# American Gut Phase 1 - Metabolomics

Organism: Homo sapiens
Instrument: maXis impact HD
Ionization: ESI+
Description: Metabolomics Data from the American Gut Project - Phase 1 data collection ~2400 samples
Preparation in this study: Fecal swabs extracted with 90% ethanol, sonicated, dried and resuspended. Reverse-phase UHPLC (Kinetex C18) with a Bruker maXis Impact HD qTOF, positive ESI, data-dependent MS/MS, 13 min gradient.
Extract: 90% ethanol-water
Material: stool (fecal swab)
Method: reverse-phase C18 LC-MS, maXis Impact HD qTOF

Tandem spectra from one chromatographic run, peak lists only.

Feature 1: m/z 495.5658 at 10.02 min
DOMINANT (above 30% of base peak): 495.5685
INTERMEDIATE (5-30%): 493.2189; 489.8109; 465.7101; 242.2804; 87.0389
MINOR (below 5%): 493.5242; 457.2134; 456.0220; 411.2807; 373.1962; 370.9982; 327.0233; 297.2038; 203.1211; 195.9580; 191.1027; 190.8958; 179.1813

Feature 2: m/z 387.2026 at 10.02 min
DOMINANT (above 30% of base peak): 387.2024
INTERMEDIATE (5-30%): 385.2553; 385.2224; 366.9988; 345.1489; 342.1918; 341.1885; 330.0960; 327.2588; 255.0751; 180.0776; 173.0815; 168.0796; 140.9759; 114.0907; 90.9797

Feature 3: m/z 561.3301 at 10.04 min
DOMINANT (above 30% of base peak): 559.3773
INTERMEDIATE (5-30%): 559.5261; 559.3229; 553.6611; 515.3178; 513.2840; 499.3320; 426.2623; 353.2295; 296.2954; 283.1473; 179.1376; 91.0527; 88.0488
MINOR (below 5%): 559.1414; 547.3138; 441.2954; 416.3889; 296.9838; 252.1330; 221.0368; 146.0918

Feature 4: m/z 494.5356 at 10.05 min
DOMINANT (above 30% of base peak): 494.5295
INTERMEDIATE (5-30%): 492.3019; 492.2398; 471.7956; 350.0960; 242.2480; 226.9411; 193.2181; 158.9621; 98.9818
MINOR (below 5%): 492.5075; 492.3757; 473.0209; 412.7848; 343.8204; 336.7871; 312.3228; 286.8791; 188.8792; 187.0319; 85.0990

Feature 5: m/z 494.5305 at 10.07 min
DOMINANT (above 30% of base peak): 492.8324; 491.5785; 489.7923; 479.3516; 472.5624; 432.9447; 426.7923; 387.0370; 327.1875; 315.1920; 261.1682; 257.1382; 256.2679; 255.2434; 249.2625; 242.2565; 226.8968; 216.8082; 205.0848; 191.0869; 162.0973; 158.9635

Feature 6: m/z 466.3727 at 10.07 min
DOMINANT (above 30% of base peak): 466.3714; 464.1999; 462.9040; 445.0234; 422.3521; 421.3433; 405.1757; 400.2161; 361.0057; 352.8020; 287.2039; 271.2630; 267.1447; 239.1508; 228.2035; 204.9855; 187.0407; 151.1512; 85.0998

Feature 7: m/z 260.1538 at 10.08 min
DOMINANT (above 30% of base peak): 188.0701; 175.0615; 90.9790
INTERMEDIATE (5-30%): 258.1409; 215.0607; 194.0173; 182.1956; 170.1012

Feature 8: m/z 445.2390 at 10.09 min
DOMINANT (above 30% of base peak): 445.2448
INTERMEDIATE (5-30%): 443.3040; 443.2239; 399.2332; 354.0209; 341.1949; 276.0334; 268.9885; 160.0356
MINOR (below 5%): 443.4840; 426.3236; 399.7436; 359.0322; 335.2552; 247.1322; 163.0640

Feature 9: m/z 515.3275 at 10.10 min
DOMINANT (above 30% of base peak): 513.5150; 513.4045; 513.3263; 512.5054; 469.3088; 411.2653; 372.9715; 363.2651; 361.0446; 351.0033; 249.0140; 207.0990
INTERMEDIATE (5-30%): 512.4053; 477.0038; 469.3488; 190.1501; 176.0631

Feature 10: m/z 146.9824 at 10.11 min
DOMINANT (above 30% of base peak): 146.9789; 123.9641
INTERMEDIATE (5-30%): 133.9587; 121.9678; 119.9738

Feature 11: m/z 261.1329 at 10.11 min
DOMINANT (above 30% of base peak): 261.1291; 175.0612
INTERMEDIATE (5-30%): 233.9019; 233.1636; 192.8708; 188.0800; 176.0564; 167.1933; 133.1038; 90.9703

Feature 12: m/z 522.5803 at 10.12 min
DOMINANT (above 30% of base peak): 520.4998; 517.1334; 516.8043; 492.0887; 490.2797; 479.0248; 466.2961; 452.9302; 437.9759; 383.9697; 282.9227; 271.3129; 270.3170; 263.1574; 188.8990; 179.1752; 177.1172; 158.9614; 148.9324; 97.0999; 89.0610; 85.1003
